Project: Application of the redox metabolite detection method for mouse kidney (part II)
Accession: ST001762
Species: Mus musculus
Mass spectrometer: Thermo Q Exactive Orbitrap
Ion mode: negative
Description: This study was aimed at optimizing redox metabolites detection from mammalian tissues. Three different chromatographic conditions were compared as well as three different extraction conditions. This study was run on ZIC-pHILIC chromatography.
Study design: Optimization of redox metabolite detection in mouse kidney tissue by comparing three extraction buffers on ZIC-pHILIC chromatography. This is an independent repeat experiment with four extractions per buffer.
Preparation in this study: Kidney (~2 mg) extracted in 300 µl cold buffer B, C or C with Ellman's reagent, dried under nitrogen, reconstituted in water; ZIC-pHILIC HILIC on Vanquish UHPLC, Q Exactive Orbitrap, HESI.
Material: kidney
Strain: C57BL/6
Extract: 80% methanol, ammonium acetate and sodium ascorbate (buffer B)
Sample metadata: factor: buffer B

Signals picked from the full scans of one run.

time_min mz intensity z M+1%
4.22 125.900 5.8e4 - -
4.22 206.067 5.8e4 - -
4.22 198.041 5.8e4 - -
4.22 197.987 4.9e4 - -
4.22 490.410 4.7e4 - -
4.24 158.046 2.3e5 - -
4.24 141.056 6.0e4 - -
4.27 218.013 4.2e5 - -
4.27 255.099 1.5e5 1 17
4.27 161.009 1.1e5 - -
4.27 867.564 7.4e4 - -
4.27 134.018 5.6e4 - -
4.27 137.024 5.0e4 - -
4.27 210.986 5.0e4 - -
4.29 126.020 2.1e5 - -
4.29 110.976 1.7e5 - -
4.29 189.004 8.7e4 - -
4.29 262.153 8.3e4 - -
4.29 170.997 6.8e4 - -
4.29 443.068 5.1e4 - -
4.29 144.030 4.8e4 - -
4.29 821.577 4.7e4 - -
4.32 73.029 3.6e5 - -
4.32 149.045 1.8e5 - -
4.32 281.099 1.1e5 - -
4.32 764.569 7.5e4 - -
4.32 116.080 6.0e4 - -
4.32 240.085 5.2e4 - -
4.34 207.087 1.2e5 - -
4.34 243.012 9.1e4 - -
4.34 207.139 7.3e4 - -
4.34 222.034 7.0e4 - -
4.37 122.033 6.4e4 - -
4.37 112.004 5.8e4 - -
4.39 147.030 2.8e5 - -
4.39 218.030 9.2e4 - -
4.39 316.950 5.7e4 - -
4.39 153.992 4.8e4 - -
4.42 142.015 1.6e5 - -
4.42 235.953 1.0e5 - -
